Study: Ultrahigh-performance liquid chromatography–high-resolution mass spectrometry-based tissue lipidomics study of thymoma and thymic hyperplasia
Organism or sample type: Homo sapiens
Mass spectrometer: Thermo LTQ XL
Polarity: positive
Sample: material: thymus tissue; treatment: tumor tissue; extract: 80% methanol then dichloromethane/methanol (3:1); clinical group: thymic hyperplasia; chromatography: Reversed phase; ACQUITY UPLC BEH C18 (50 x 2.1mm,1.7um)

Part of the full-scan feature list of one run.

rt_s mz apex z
81 310.310 6.4e3 -
81 548.392 5.5e3 3
81 286.253 4.5e3 -
81 468.356 4.4e3 -
82 198.157 1.1e4 -
82 533.718 5.0e3 -
83 769.545 1.3e4 1
83 467.456 1.3e4 -
83 791.559 9.9e3 2
84 466.328 2.9e4 1
84 747.532 1.4e4 2
84 770.046 5.6e3 2
84 426.466 5.2e3 -
86 409.330 1.3e4 1
87 725.519 1.9e4 2
87 408.383 1.7e4 1
88 703.506 2.1e4 2
88 200.035 6.6e3 -
88 172.097 5.9e3 -
89 368.425 1.7e4 1
90 681.493 2.2e4 2
90 716.400 1.7e4 1
90 186.149 6.8e3 -
90 744.430 5.8e3 -
92 659.480 2.2e4 2
92 790.558 1.7e4 -
92 328.321 5.6e3 -
93 324.326 1.8e4 1
93 566.412 4.5e3 -
94 637.468 2.1e4 2
94 172.064 4.6e3 -
95 565.566 4.5e4 1
95 615.454 1.6e4 2
96 621.628 1.3e4 1
97 401.341 1.7e4 1
97 512.394 8.0e3 1
97 368.247 7.6e3 -
97 816.573 6.3e3 1
97 306.276 5.1e3 -
97 158.081 4.8e3 -
98 301.322 1.5e4 -
98 549.407 8.4e3 1
99 394.262 1.4e4 -
100 591.582 5.2e4 1
100 332.292 2.0e4 1
100 340.394 8.6e3 -
101 647.644 2.8e4 -
101 638.336 2.5e4 1
101 641.594 4.7e3 -
101 338.333 4.7e3 -
101 384.338 4.4e3 -
102 413.265 2.0e4 1
102 788.541 1.2e4 1
102 571.427 9.9e3 2
102 666.367 5.0e3 -
102 567.420 4.6e3 -
104 456.440 3.7e4 1
104 151.035 2.2e4 -
104 436.341 1.6e4 -
104 288.269 8.2e3 -
104 141.113 5.8e3 -
105 456.367 2.1e4 1
105 120.044 2.1e4 -
105 549.415 5.8e3 2
105 237.112 5.6e3 -
105 382.440 5.5e3 -
106 336.326 5.6e4 1
107 645.628 1.5e4 1
107 527.401 8.6e3 2
107 115.086 5.2e3 -
108 326.342 2.6e4 -
108 198.158 9.5e3 -
109 146.117 5.2e3 -
109 251.144 5.2e3 -
109 192.138 4.5e3 -
109 443.267 4.4e3 -
110 648.647 9.9e3 -
111 198.161 8.7e3 -
111 505.389 4.5e3 2
112 327.344 5.1e3 -
113 368.425 1.3e4 -
113 479.372 7.5e3 -
113 200.027 5.7e3 -
113 152.947 4.4e3 -
115 130.086 1.6e4 -
115 151.097 6.2e3 -
115 237.113 5.2e3 -
116 544.417 4.1e4 1
116 518.171 7.8e3 -
116 213.004 6.1e3 -
118 384.336 9.3e3 -
118 195.123 8.7e3 -
118 384.335 5.8e3 -
119 152.070 1.8e4 -
119 100.112 8.1e3 -
120 434.304 2.0e4 1
120 123.091 1.1e4 -
120 198.155 7.8e3 -
121 133.105 5.6e3 -
121 136.061 5.2e3 -
122 490.343 1.9e4 1
122 142.026 1.9e4 -
123 518.374 1.3e4 1
124 114.066 2.6e4 -
124 934.638 1.3e4 -
124 200.029 5.9e3 -
124 955.568 4.5e3 1
125 521.117 5.2e3 -
126 223.148 4.4e3 -
127 104.070 2.3e4 -
127 935.642 7.7e3 1
129 168.016 6.2e3 -
129 324.217 5.2e3 -
130 436.414 6.1e3 -
131 144.102 2.8e4 -
131 198.160 8.0e3 -
131 542.430 5.8e3 1
132 168.123 7.2e3 -
132 119.089 5.2e3 -
132 212.149 5.0e3 -
133 103.122 4.8e4 -
133 200.026 5.6e3 -
134 495.487 6.0e3 -
134 532.187 4.5e3 -
135 728.587 4.9e3 -
136 102.129 7.2e3 -
136 105.069 5.3e3 -
139 103.131 3.6e4 -
140 116.081 1.5e4 -
140 137.107 9.6e3 -
141 111.091 1.4e4 -
141 174.055 6.2e3 -
141 111.055 4.7e3 -
144 194.117 7.2e3 -
145 160.181 3.4e4 -
145 410.317 8.3e3 1
146 231.971 4.4e3 -
147 488.393 8.4e3 -
148 250.956 1.0e4 -
149 109.076 2.1e4 -
149 443.395 9.0e3 -
149 457.435 7.8e3 -
149 138.091 6.6e3 -
150 126.055 1.5e4 -
150 452.384 9.2e3 1
151 410.471 7.6e3 -
151 774.563 7.3e3 1
151 139.123 5.0e3 -
152 130.159 3.8e4 -
152 352.357 1.2e4 -
152 384.337 1.1e4 -
152 198.157 9.3e3 -
152 187.047 5.5e3 -
153 146.081 4.7e3 -
155 122.096 4.3e4 -
155 171.992 1.1e4 -
156 200.034 6.1e3 -
156 772.545 6.0e3 -
156 721.679 4.6e3 -
156 818.589 4.6e3 -
157 198.159 9.4e3 -
157 338.327 6.8e3 -
157 647.643 5.3e3 1
158 338.332 6.7e3 -
158 200.031 6.6e3 -
159 649.660 4.9e4 1
159 676.701 5.0e3 -
160 360.323 3.4e4 1
160 422.294 1.7e4 -
160 312.326 1.6e4 1
160 697.657 1.4e4 1
160 198.160 9.4e3 -
161 340.357 6.8e3 -
162 484.471 1.8e4 1
162 158.118 4.7e3 -
166 383.399 8.6e3 -
166 568.426 5.1e3 -
169 128.070 7.0e3 -
169 384.327 4.6e3 -
169 145.017 4.6e3 -
171 125.986 5.7e4 -
173 550.391 9.9e3 1
174 384.366 4.8e3 -
175 642.435 1.6e4 1
175 200.032 6.1e3 -
176 384.336 1.1e4 1
177 198.157 8.4e3 -
180 354.373 1.7e4 1
180 670.466 7.3e3 -
181 200.033 6.1e3 -
181 175.163 5.2e3 -
183 340.357 5.4e4 1
184 198.158 8.5e3 -
185 509.323 5.5e4 1
186 434.374 1.1e4 1
187 415.356 6.8e3 -
189 168.123 6.9e3 -
189 296.186 4.4e3 -
190 200.028 6.1e3 -
192 141.113 6.5e3 -
